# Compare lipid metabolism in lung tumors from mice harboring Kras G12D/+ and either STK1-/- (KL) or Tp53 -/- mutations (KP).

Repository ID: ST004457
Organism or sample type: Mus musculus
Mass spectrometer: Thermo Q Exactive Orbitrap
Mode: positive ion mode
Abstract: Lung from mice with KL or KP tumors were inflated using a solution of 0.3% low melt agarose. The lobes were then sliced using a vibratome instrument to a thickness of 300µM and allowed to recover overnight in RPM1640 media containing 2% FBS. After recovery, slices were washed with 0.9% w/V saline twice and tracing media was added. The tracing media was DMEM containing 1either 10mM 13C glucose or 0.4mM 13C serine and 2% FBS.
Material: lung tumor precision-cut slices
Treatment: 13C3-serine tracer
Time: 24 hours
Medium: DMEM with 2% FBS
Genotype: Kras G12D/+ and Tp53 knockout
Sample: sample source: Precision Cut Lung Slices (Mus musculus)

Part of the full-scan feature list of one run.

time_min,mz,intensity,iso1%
12.51,903.036,1.5e6,114
12.51,772.640,9.2e5,-
12.51,1561.197,7.7e5,-
12.51,840.647,7.7e5,-
12.51,1646.207,7.2e5,-
12.52,582.508,5.9e6,48
12.52,604.537,1.7e6,-
12.52,512.197,1.7e6,-
12.52,830.007,9.2e5,110
12.52,547.472,3.7e6,37
12.52,1488.096,1.3e6,-
12.52,1510.196,9.8e5,-
12.52,757.592,9.7e5,-
12.52,535.508,9.4e5,-
12.52,704.578,9.0e5,-
12.52,1293.876,8.6e5,-
12.52,780.553,7.7e5,-
12.53,742.573,6.3e6,-
12.53,551.631,6.2e6,-
12.53,1531.186,6.0e6,-
12.53,782.605,3.5e6,50
12.53,771.636,1.8e6,-
12.53,1497.198,1.7e6,-
12.53,732.694,1.1e6,-
12.53,1397.113,8.9e5,-
12.53,1540.120,8.7e5,-
12.54,740.557,7.3e6,47
12.54,656.524,5.0e6,42
12.54,1556.198,3.8e6,-
12.54,537.535,3.2e6,28
12.54,714.543,2.7e6,72
12.54,1490.143,2.3e6,-
12.54,1492.168,1.5e6,93
12.54,653.550,9.9e5,-
12.54,743.541,8.1e5,-
12.54,531.462,7.9e5,-
12.54,521.512,7.5e5,-
12.54,798.582,7.3e5,-
12.54,603.512,6.9e5,-
12.55,1454.147,5.3e6,101
12.55,1481.169,3.2e6,-
12.55,778.625,2.9e6,-
12.55,1565.222,8.0e5,97
12.55,784.640,6.6e5,-
12.56,1532.194,4.7e6,58
12.56,812.543,1.9e6,-
12.56,818.588,1.3e6,-
12.56,840.574,7.7e5,-
12.56,858.598,7.4e5,-
12.57,829.677,6.4e6,54
12.57,820.620,6.3e6,-
12.57,678.544,6.2e6,41
12.57,730.540,5.5e6,53
12.57,1499.212,3.0e6,65
12.57,1462.159,2.8e6,101
12.57,826.676,2.7e6,44
12.57,1554.186,2.4e6,104
12.57,1498.202,1.4e6,-
12.57,717.526,1.3e6,-
12.57,802.574,1.1e6,-
12.58,1464.172,6.0e6,86
12.58,797.578,3.3e6,-
12.58,684.202,3.3e6,56
12.58,764.559,2.6e6,65
12.58,1496.101,2.5e6,-
12.58,1512.137,2.2e6,85
12.58,970.718,1.9e6,45
12.58,758.605,1.7e6,72
12.58,1483.176,1.2e6,-
12.58,1495.187,1.2e6,61
12.58,1379.066,8.7e5,-
12.58,1523.216,8.1e5,-
12.58,1452.079,8.1e5,-
12.59,1422.124,5.4e6,76
12.59,778.575,3.3e6,-
12.59,731.691,2.5e6,-
12.59,552.635,1.8e6,-
12.59,551.503,1.3e6,43
12.59,1434.089,7.3e5,-
12.59,1513.186,6.6e5,-
12.59,860.803,1.2e6,-
12.59,893.826,1.1e6,-
12.59,684.528,1.1e6,-
12.59,1472.141,1.0e6,-
12.59,1477.140,1.0e6,-
12.59,757.555,8.7e5,-
12.59,1430.091,8.2e5,-
12.59,1461.107,7.1e5,-
12.60,705.550,6.6e6,-
12.60,632.524,5.7e6,52
12.60,1470.087,5.1e6,83
12.60,1446.085,3.4e6,76
12.60,1466.184,3.3e6,62
12.60,1420.111,3.0e6,98
12.60,1497.106,2.6e6,-
12.60,1426.062,1.8e6,106
12.60,1378.063,1.4e6,-
12.60,615.498,1.3e6,42
12.60,1488.174,1.3e6,61
12.60,1514.191,1.1e6,76
12.60,828.641,9.5e5,-
12.60,1484.102,9.0e5,-
12.60,803.577,8.4e5,69
12.60,1581.203,7.5e5,-
12.61,561.524,6.4e6,37
12.61,764.675,5.6e6,52
12.61,872.760,4.7e6,-
12.61,1446.128,3.2e6,73
12.61,1490.187,2.3e6,63
12.61,1436.103,2.2e6,86
12.61,808.774,1.9e6,-
12.61,886.631,1.8e6,-
12.61,844.605,1.6e6,-
12.61,815.776,1.1e6,-
12.61,1435.093,9.3e5,-
12.61,1525.224,7.7e5,-
12.62,797.651,6.3e6,52
12.62,575.540,3.0e6,48
12.62,1521.107,1.3e6,-
12.62,661.613,7.2e5,-
12.62,1526.151,6.7e5,120
12.63,933.849,9.2e5,-
12.64,540.503,4.5e6,40
12.64,853.777,1.4e6,-
12.64,891.820,9.6e5,-
12.64,780.590,9.4e5,-
12.64,1540.205,7.8e5,-
12.64,808.620,7.1e5,-
12.65,813.769,5.4e6,56
12.65,1407.094,3.5e6,47
12.65,1498.161,2.0e6,64
12.65,748.640,9.2e5,47
12.65,1470.128,8.9e5,70
12.65,1175.814,6.5e5,86
12.65,756.634,6.8e6,50
12.65,1472.099,3.4e6,92
12.65,846.637,1.4e6,-
12.65,685.435,1.3e6,-
12.65,738.624,1.2e6,74
12.65,689.513,1.1e6,-
12.65,859.797,1.1e6,-
12.65,855.810,8.1e5,-
12.65,1314.871,7.5e5,-
12.65,572.488,6.4e5,-
12.66,573.487,5.1e6,42
12.66,806.568,3.5e6,-
12.66,1478.094,3.1e6,117
12.66,852.774,2.6e6,-
12.66,563.540,2.4e6,48
12.66,1457.110,2.4e6,52
12.66,890.816,1.3e6,-
12.66,809.778,1.2e6,-
12.66,591.498,1.2e6,-
12.66,1475.121,1.1e6,-
12.66,1364.992,1.1e6,-
12.66,845.608,1.0e6,-
12.66,912.647,8.7e5,-
12.66,598.540,8.4e5,-
12.66,1339.882,7.9e5,-
12.66,531.462,7.5e5,-
12.66,690.580,6.3e5,-
12.67,779.567,3.5e6,-
12.67,848.616,2.6e6,56
12.67,1108.772,1.6e6,64
12.67,1624.223,1.2e6,94
12.67,857.791,1.2e6,-
12.67,686.439,1.1e6,-
12.67,1512.208,6.7e5,-
12.68,1342.927,3.8e6,102
12.68,798.540,2.1e6,64
12.68,1547.124,2.1e6,-
12.68,1589.171,1.6e6,68
12.68,835.668,1.4e6,-
12.68,607.390,1.3e6,-
12.68,629.550,1.3e6,56
12.68,1542.218,1.1e6,77
12.68,1523.164,1.1e6,-
12.68,847.639,1.0e6,-
12.68,1511.123,1.0e6,-
12.68,1367.001,7.5e5,-
12.68,856.787,7.3e5,-
12.68,1542.962,7.1e5,132
12.68,577.519,6.6e5,-
12.69,1474.112,2.0e6,-
12.69,1552.110,1.7e6,95
12.69,1545.109,8.7e5,-
12.69,781.619,6.7e5,-
12.70,723.511,1.0e6,-
12.70,1609.233,1.0e6,-
12.70,1228.996,9.2e5,-
12.70,1500.168,8.9e5,76
12.70,1325.866,8.9e5,-
12.70,624.236,8.2e5,-
12.71,1574.210,4.5e6,92
12.71,1483.186,1.7e6,42
12.71,1564.164,1.6e6,-
12.71,1588.166,1.5e6,-
12.71,1546.118,1.4e6,-
12.71,647.503,1.3e6,-
12.71,1548.128,9.1e5,-
